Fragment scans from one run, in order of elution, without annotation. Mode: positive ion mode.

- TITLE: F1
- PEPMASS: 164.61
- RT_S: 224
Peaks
89.85 = 8%; 92.06 = 4%; 104.62 = 21%; 105.96 = 5%; 107.33 = 7%
112.73 = 5%; 119.03 = 8%; 120.77 = 8%; 122.47 = 5%; 125.69 = 8%
129.30 = 7%; 131.63 = 84%; 132.73 = 65%; 133.60 = 33%; 135.54 = 8%
147.02 = 31%; 149.70 = 100%; 150.52 = 22%
//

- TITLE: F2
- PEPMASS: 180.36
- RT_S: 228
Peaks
78.60 = 9%; 94.92 = 8%; 104.70 = 10%; 122.71 = 19%; 147.55 = 10%
148.52 = 32%; 149.19 = 10%; 162.64 = 100%; 163.28 = 6%; 164.81 = 8%
165.67 = 17%
//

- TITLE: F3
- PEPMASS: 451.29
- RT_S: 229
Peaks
166.86 = 10%; 338.81 = 6%; 347.90 = 18%; 378.64 = 13%; 381.96 = 37%
387.31 = 13%; 390.10 = 40%; 395.47 = 29%; 396.28 = 41%; 401.99 = 80%
412.91 = 36%; 424.75 = 28%; 426.26 = 15%; 427.01 = 46%; 429.84 = 13%
430.83 = 100%; 436.25 = 20%; 439.67 = 20%; 441.72 = 17%
//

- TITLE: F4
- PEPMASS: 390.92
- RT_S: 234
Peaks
112.70 = 6%; 148.99 = 100%; 166.68 = 38%; 260.40 = 7%; 278.67 = 59%
333.58 = 7%; 380.67 = 12%
//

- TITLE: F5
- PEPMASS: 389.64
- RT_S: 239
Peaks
148.69 = 10%; 166.36 = 17%; 168.78 = 8%; 196.84 = 60%; 198.13 = 6%
210.78 = 30%; 254.65 = 9%; 275.40 = 9%; 282.89 = 6%; 284.49 = 14%
293.71 = 9%; 309.87 = 15%; 310.83 = 15%; 316.11 = 12%; 321.00 = 14%
324.05 = 41%; 324.76 = 21%; 328.27 = 7%; 333.22 = 100%; 335.81 = 9%
339.38 = 19%; 340.13 = 31%; 344.43 = 6%; 345.46 = 11%; 361.51 = 8%
368.28 = 12%; 371.95 = 32%; 378.54 = 6%
//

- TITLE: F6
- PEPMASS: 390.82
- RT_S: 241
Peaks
148.91 = 100%; 166.72 = 42%; 196.85 = 12%; 197.61 = 5%; 210.97 = 8%
226.08 = 11%; 244.06 = 8%; 259.33 = 6%; 260.68 = 12%; 262.71 = 4%
277.56 = 8%; 278.83 = 65%; 283.52 = 8%; 310.03 = 22%; 323.75 = 5%
324.56 = 11%; 325.19 = 8%; 333.15 = 49%; 355.14 = 4%; 362.50 = 4%
368.45 = 5%; 372.72 = 10%; 374.20 = 4%; 380.67 = 28%; 381.79 = 9%
//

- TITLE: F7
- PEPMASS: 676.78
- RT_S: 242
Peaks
590.54 = 5%; 602.92 = 15%; 604.10 = 5%; 612.00 = 100%; 612.91 = 14%
658.57 = 5%; 667.44 = 31%; 668.21 = 5%
//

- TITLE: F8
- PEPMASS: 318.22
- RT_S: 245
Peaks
128.86 = 5%; 244.01 = 25%; 244.92 = 8%; 250.62 = 9%; 254.90 = 43%
255.90 = 13%; 263.73 = 33%; 277.21 = 9%; 282.77 = 15%; 286.14 = 100%
300.74 = 18%; 309.34 = 25%; 310.26 = 13%
//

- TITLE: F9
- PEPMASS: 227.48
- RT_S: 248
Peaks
68.80 = 17%; 69.84 = 9%; 84.27 = 5%; 85.21 = 5%; 85.90 = 100%
128.89 = 7%; 146.74 = 5%; 157.67 = 4%; 168.92 = 8%; 171.23 = 18%
182.81 = 27%; 183.63 = 7%; 191.02 = 7%; 194.80 = 4%; 208.90 = 10%
210.12 = 28%; 210.88 = 63%; 215.32 = 7%
//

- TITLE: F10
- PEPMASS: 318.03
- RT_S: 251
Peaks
147.01 = 4%; 181.04 = 6%; 244.01 = 21%; 244.93 = 9%; 250.78 = 5%
254.92 = 44%; 263.66 = 43%; 277.23 = 6%; 282.79 = 12%; 286.16 = 100%
300.70 = 19%; 308.87 = 8%; 309.67 = 9%
//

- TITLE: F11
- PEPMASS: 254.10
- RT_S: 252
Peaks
194.04 = 88%; 195.04 = 100%; 212.00 = 8%; 220.03 = 10%; 236.97 = 67%
253.94 = 5%
//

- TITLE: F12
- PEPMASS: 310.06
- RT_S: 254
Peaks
103.80 = 100%; 128.91 = 19%; 146.90 = 11%; 181.20 = 14%; 189.77 = 16%
198.34 = 7%; 199.57 = 6%; 200.78 = 11%; 222.12 = 8%; 225.85 = 14%
228.66 = 23%; 242.65 = 7%; 244.58 = 91%; 252.46 = 10%; 255.04 = 9%
255.82 = 6%; 272.09 = 12%; 276.94 = 25%; 277.67 = 12%; 282.05 = 7%
286.13 = 90%; 293.17 = 21%; 294.69 = 8%; 295.64 = 8%; 299.40 = 9%
300.09 = 6%; 301.40 = 35%; 302.08 = 20%
//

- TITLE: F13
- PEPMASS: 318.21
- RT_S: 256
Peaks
180.96 = 7%; 226.00 = 6%; 226.88 = 4%; 244.03 = 13%; 244.89 = 7%
250.67 = 5%; 254.92 = 30%; 263.63 = 41%; 276.99 = 6%; 282.80 = 14%
286.20 = 100%; 300.69 = 13%; 308.90 = 5%; 309.75 = 18%
//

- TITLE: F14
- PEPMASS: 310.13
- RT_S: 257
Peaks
100.96 = 8%; 103.79 = 64%; 104.58 = 4%; 129.02 = 11%; 146.92 = 16%
170.92 = 4%; 180.95 = 8%; 197.01 = 7%; 198.73 = 12%; 200.90 = 29%
221.80 = 4%; 226.08 = 9%; 228.51 = 5%; 236.00 = 6%; 243.79 = 16%
244.66 = 100%; 247.46 = 7%; 251.68 = 9%; 261.48 = 5%; 263.53 = 6%
286.23 = 76%; 300.37 = 24%; 301.47 = 11%
//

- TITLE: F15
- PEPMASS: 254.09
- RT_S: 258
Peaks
194.04 = 70%; 195.04 = 100%; 196.01 = 5%; 211.92 = 8%; 220.08 = 7%
236.93 = 56%; 254.04 = 4%
//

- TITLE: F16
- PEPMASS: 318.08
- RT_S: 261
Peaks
128.89 = 6%; 147.05 = 4%; 227.21 = 5%; 244.02 = 27%; 244.91 = 5%
250.45 = 7%; 254.86 = 51%; 255.80 = 7%; 263.55 = 50%; 264.17 = 9%
277.25 = 13%; 282.88 = 17%; 286.09 = 100%; 286.73 = 22%; 300.61 = 15%
309.33 = 23%; 310.04 = 7%
//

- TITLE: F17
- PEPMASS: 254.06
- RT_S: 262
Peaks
194.03 = 88%; 195.04 = 100%; 211.92 = 9%; 220.01 = 6%; 236.93 = 60%
254.11 = 4%
//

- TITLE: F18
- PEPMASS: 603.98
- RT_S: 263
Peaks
243.97 = 58%; 260.88 = 15%; 360.00 = 14%; 406.99 = 100%; 407.99 = 15%
457.05 = 8%; 489.09 = 19%; 504.04 = 13%; 585.27 = 4%; 586.06 = 12%
//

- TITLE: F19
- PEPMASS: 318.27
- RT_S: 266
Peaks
244.12 = 19%; 244.95 = 8%; 250.57 = 9%; 254.88 = 35%; 263.65 = 39%
277.13 = 12%; 282.78 = 13%; 286.17 = 100%; 300.67 = 19%; 309.64 = 15%
//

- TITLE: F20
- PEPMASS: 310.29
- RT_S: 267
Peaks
103.79 = 52%; 129.01 = 12%; 146.36 = 7%; 180.94 = 17%; 200.72 = 7%
201.83 = 6%; 226.08 = 6%; 228.81 = 11%; 229.80 = 4%; 231.30 = 4%
243.95 = 29%; 244.68 = 63%; 271.95 = 19%; 281.79 = 4%; 286.21 = 100%
301.66 = 26%
//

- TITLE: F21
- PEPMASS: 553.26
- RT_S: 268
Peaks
211.90 = 5%; 226.92 = 5%; 243.96 = 100%; 308.70 = 6%; 325.03 = 12%
325.90 = 13%; 342.97 = 38%; 424.89 = 4%; 440.00 = 18%; 535.18 = 6%
536.16 = 14%
//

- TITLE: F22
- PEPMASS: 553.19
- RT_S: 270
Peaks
210.95 = 5%; 243.95 = 100%; 309.04 = 5%; 309.97 = 6%; 324.88 = 22%
325.94 = 10%; 342.94 = 60%; 377.08 = 4%; 407.20 = 5%; 440.03 = 27%
535.23 = 5%; 536.11 = 15%; 545.71 = 4%
//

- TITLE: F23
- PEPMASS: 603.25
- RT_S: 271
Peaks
243.97 = 57%; 260.90 = 16%; 359.95 = 14%; 390.04 = 7%; 407.01 = 100%
457.10 = 12%; 504.08 = 18%; 585.19 = 6%; 586.14 = 11%
//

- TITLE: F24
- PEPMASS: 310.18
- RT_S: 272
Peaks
103.82 = 66%; 104.81 = 4%; 116.95 = 4%; 119.90 = 4%; 128.92 = 10%
180.98 = 4%; 198.46 = 10%; 200.78 = 13%; 228.95 = 8%; 243.85 = 22%
244.76 = 45%; 276.76 = 5%; 286.25 = 100%; 292.47 = 5%; 299.77 = 6%
301.61 = 23%; 310.03 = 8%
//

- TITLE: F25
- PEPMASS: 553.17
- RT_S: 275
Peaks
210.77 = 7%; 243.95 = 100%; 266.89 = 4%; 308.89 = 8%; 309.94 = 7%
325.05 = 20%; 325.94 = 8%; 342.99 = 49%; 423.05 = 4%; 440.04 = 25%
507.06 = 4%; 536.15 = 18%
//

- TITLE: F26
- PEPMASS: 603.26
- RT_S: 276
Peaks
243.97 = 71%; 260.87 = 18%; 359.91 = 14%; 389.95 = 8%; 407.07 = 100%
456.94 = 12%; 504.03 = 17%; 585.21 = 10%; 586.12 = 11%
//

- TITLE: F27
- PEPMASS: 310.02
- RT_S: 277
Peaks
103.81 = 100%; 104.83 = 7%; 129.04 = 6%; 130.04 = 6%; 130.81 = 5%
131.41 = 10%; 170.72 = 5%; 172.64 = 6%; 181.04 = 16%; 183.82 = 8%
200.86 = 6%; 228.87 = 7%; 243.83 = 33%; 244.64 = 72%; 248.15 = 5%
263.49 = 9%; 277.28 = 29%; 282.14 = 4%; 286.16 = 93%; 301.41 = 16%
302.09 = 11%
//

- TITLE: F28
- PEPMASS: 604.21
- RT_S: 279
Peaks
243.99 = 55%; 245.03 = 8%; 260.90 = 15%; 325.97 = 7%; 360.03 = 27%
407.06 = 100%; 408.06 = 22%; 457.13 = 7%; 461.07 = 8%; 489.10 = 57%
504.00 = 20%; 585.08 = 7%; 586.09 = 18%
//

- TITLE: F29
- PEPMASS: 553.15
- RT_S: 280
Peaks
210.97 = 5%; 211.87 = 6%; 243.96 = 100%; 266.83 = 5%; 307.98 = 5%
309.03 = 7%; 309.98 = 11%; 325.01 = 18%; 325.98 = 11%; 342.97 = 39%
407.04 = 5%; 440.08 = 27%; 536.14 = 7%
//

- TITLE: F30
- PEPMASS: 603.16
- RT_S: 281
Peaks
243.96 = 58%; 260.78 = 10%; 360.02 = 17%; 406.99 = 100%; 457.04 = 14%
504.12 = 17%; 585.06 = 6%; 586.09 = 13%
//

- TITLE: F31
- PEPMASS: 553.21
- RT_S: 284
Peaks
210.94 = 7%; 211.90 = 6%; 243.26 = 8%; 243.98 = 100%; 266.77 = 6%
307.27 = 4%; 310.00 = 7%; 324.95 = 20%; 325.89 = 14%; 342.97 = 63%
439.99 = 29%; 535.18 = 8%; 536.13 = 7%
//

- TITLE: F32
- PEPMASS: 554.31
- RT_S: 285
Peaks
211.96 = 8%; 243.35 = 7%; 244.01 = 97%; 244.91 = 11%; 266.98 = 5%
307.89 = 6%; 309.99 = 8%; 324.99 = 38%; 325.97 = 21%; 326.92 = 6%
342.96 = 100%; 344.04 = 6%; 439.99 = 33%; 535.10 = 6%; 536.08 = 17%
//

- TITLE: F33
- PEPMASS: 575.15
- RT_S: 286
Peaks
216.80 = 6%; 225.95 = 13%; 244.82 = 17%; 313.06 = 11%; 331.03 = 68%
332.01 = 4%; 342.05 = 6%; 347.07 = 6%; 364.94 = 6%; 410.08 = 7%
428.11 = 95%; 429.19 = 16%; 442.01 = 10%; 447.35 = 38%; 448.42 = 8%
462.14 = 31%; 463.26 = 7%; 470.12 = 56%; 501.06 = 4%; 530.29 = 30%
531.24 = 4%; 539.11 = 5%; 557.20 = 23%; 558.20 = 100%; 559.23 = 16%
575.26 = 42%
//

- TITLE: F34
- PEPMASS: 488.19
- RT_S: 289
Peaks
147.00 = 4%; 216.86 = 9%; 243.96 = 67%; 244.86 = 45%; 341.03 = 100%
341.99 = 10%; 470.12 = 6%
//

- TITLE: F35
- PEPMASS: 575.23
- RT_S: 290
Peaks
216.93 = 5%; 225.88 = 14%; 244.81 = 15%; 313.04 = 5%; 331.00 = 63%
331.95 = 11%; 346.95 = 9%; 406.01 = 4%; 428.12 = 96%; 429.11 = 18%
430.04 = 6%; 442.16 = 7%; 447.29 = 37%; 448.16 = 7%; 461.61 = 7%
462.22 = 47%; 463.12 = 9%; 470.06 = 52%; 471.00 = 8%; 530.19 = 21%
531.12 = 6%; 539.32 = 6%; 557.17 = 34%; 558.27 = 100%; 559.26 = 18%
575.21 = 51%
//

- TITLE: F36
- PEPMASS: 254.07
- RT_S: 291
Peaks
194.05 = 74%; 195.03 = 100%; 212.01 = 6%; 220.10 = 6%; 236.95 = 55%
253.74 = 4%
//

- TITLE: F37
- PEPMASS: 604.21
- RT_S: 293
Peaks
244.03 = 52%; 244.95 = 8%; 260.79 = 12%; 325.96 = 6%; 359.99 = 19%
407.05 = 100%; 408.03 = 19%; 457.09 = 5%; 458.02 = 5%; 461.07 = 6%
489.03 = 60%; 504.00 = 10%; 504.93 = 6%; 586.13 = 16%
//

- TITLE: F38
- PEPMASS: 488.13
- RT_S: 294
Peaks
146.83 = 8%; 216.82 = 9%; 243.99 = 66%; 244.85 = 51%; 341.01 = 100%
342.05 = 8%; 470.11 = 7%
//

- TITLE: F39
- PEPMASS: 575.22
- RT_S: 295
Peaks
225.91 = 10%; 244.90 = 18%; 313.02 = 14%; 330.97 = 67%; 365.08 = 7%
385.67 = 5%; 428.08 = 64%; 429.11 = 13%; 442.11 = 4%; 447.17 = 32%
448.27 = 8%; 462.21 = 35%; 463.26 = 8%; 470.14 = 36%; 530.30 = 27%
531.29 = 9%; 557.24 = 18%; 558.28 = 100%; 559.28 = 21%; 575.23 = 57%
//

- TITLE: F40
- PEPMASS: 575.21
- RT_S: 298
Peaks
216.92 = 6%; 225.92 = 12%; 244.66 = 10%; 312.97 = 10%; 330.99 = 67%
340.89 = 4%; 342.03 = 8%; 346.99 = 5%; 428.14 = 91%; 429.07 = 25%
441.92 = 8%; 447.19 = 39%; 448.19 = 9%; 462.19 = 66%; 463.14 = 11%
470.03 = 47%; 471.29 = 4%; 489.85 = 4%; 530.29 = 22%; 531.28 = 9%
540.02 = 4%; 557.25 = 34%; 558.27 = 100%; 559.16 = 41%; 575.19 = 65%
//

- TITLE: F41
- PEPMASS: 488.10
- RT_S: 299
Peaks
146.91 = 9%; 216.88 = 9%; 243.96 = 67%; 244.80 = 47%; 341.00 = 100%
342.02 = 10%; 470.07 = 5%; 471.12 = 6%
//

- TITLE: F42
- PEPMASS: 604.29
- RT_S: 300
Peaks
227.05 = 4%; 244.02 = 41%; 245.02 = 4%; 260.85 = 12%; 325.90 = 12%
360.03 = 18%; 407.07 = 86%; 408.07 = 24%; 457.14 = 11%; 461.05 = 13%
489.06 = 100%; 504.00 = 12%; 505.12 = 6%; 507.04 = 5%; 586.16 = 19%
587.21 = 5%
//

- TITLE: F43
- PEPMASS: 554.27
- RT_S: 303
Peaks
211.83 = 5%; 228.78 = 5%; 243.98 = 100%; 244.97 = 9%; 266.90 = 5%
308.13 = 5%; 310.06 = 7%; 324.95 = 27%; 325.87 = 15%; 342.98 = 74%
343.98 = 5%; 439.97 = 21%; 441.06 = 10%; 536.13 = 10%
//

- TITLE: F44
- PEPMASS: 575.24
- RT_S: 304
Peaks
225.92 = 15%; 244.85 = 12%; 312.94 = 5%; 314.09 = 5%; 331.01 = 60%
331.88 = 6%; 347.05 = 6%; 364.92 = 4%; 428.08 = 67%; 429.12 = 23%
442.14 = 7%; 447.20 = 50%; 448.30 = 11%; 462.25 = 34%; 463.10 = 6%
470.12 = 30%; 471.06 = 5%; 530.27 = 26%; 531.36 = 9%; 557.08 = 18%
558.21 = 100%; 559.15 = 21%; 575.25 = 48%
//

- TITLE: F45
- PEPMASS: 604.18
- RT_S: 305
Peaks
243.97 = 50%; 244.92 = 7%; 260.84 = 7%; 326.08 = 6%; 360.04 = 15%
407.04 = 100%; 408.00 = 14%; 456.99 = 7%; 460.96 = 9%; 470.99 = 5%
489.06 = 71%; 504.05 = 9%; 505.10 = 5%; 507.17 = 5%; 586.14 = 13%
//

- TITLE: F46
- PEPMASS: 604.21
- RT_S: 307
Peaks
196.86 = 4%; 244.00 = 54%; 244.90 = 11%; 260.89 = 17%; 325.93 = 12%
359.99 = 19%; 361.04 = 4%; 407.05 = 100%; 408.07 = 19%; 461.05 = 11%
489.05 = 97%; 504.12 = 14%; 504.98 = 8%; 586.17 = 11%
//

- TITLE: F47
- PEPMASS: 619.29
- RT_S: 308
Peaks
226.01 = 15%; 243.94 = 30%; 244.88 = 6%; 328.20 = 9%; 358.07 = 19%
373.11 = 17%; 376.10 = 76%; 391.09 = 67%; 473.08 = 7%; 488.09 = 14%
490.93 = 9%; 532.24 = 6%; 589.25 = 30%; 601.17 = 100%
//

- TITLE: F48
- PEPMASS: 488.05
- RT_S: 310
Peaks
146.86 = 6%; 216.91 = 14%; 243.95 = 71%; 244.83 = 44%; 341.00 = 100%
342.01 = 9%; 470.17 = 7%; 471.02 = 5%
//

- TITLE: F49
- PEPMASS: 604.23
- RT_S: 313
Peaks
196.92 = 4%; 228.84 = 4%; 244.02 = 36%; 244.95 = 8%; 260.76 = 18%
293.03 = 5%; 325.91 = 10%; 359.94 = 22%; 407.00 = 79%; 408.06 = 17%
457.09 = 5%; 461.03 = 15%; 488.30 = 4%; 489.09 = 100%; 504.09 = 14%
505.02 = 6%; 586.07 = 20%; 587.15 = 6%
//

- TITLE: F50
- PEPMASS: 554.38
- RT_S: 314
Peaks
211.41 = 4%; 243.97 = 100%; 245.00 = 8%; 310.00 = 11%; 325.03 = 31%
325.99 = 14%; 342.93 = 77%; 344.00 = 6%; 439.97 = 20%; 536.00 = 8%
537.40 = 4%
//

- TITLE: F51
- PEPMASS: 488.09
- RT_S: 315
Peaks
146.82 = 8%; 216.85 = 17%; 243.99 = 88%; 244.88 = 55%; 340.32 = 4%
341.04 = 100%; 342.04 = 12%; 470.12 = 10%; 471.12 = 8%
//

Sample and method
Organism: Pseudomonas aeruginosa
Acquired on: LCQ Advantage
Strain: PA14
Treatment: taurolithocholic acid (TLCA)
Data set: Biofilm inhibitor taurolithocholic acid alters colony morphology, specialized metabolism, and virulence of Pseudomonas aeruginosa
Keywords: Bile acids, biofilms, taurolithocholic acid
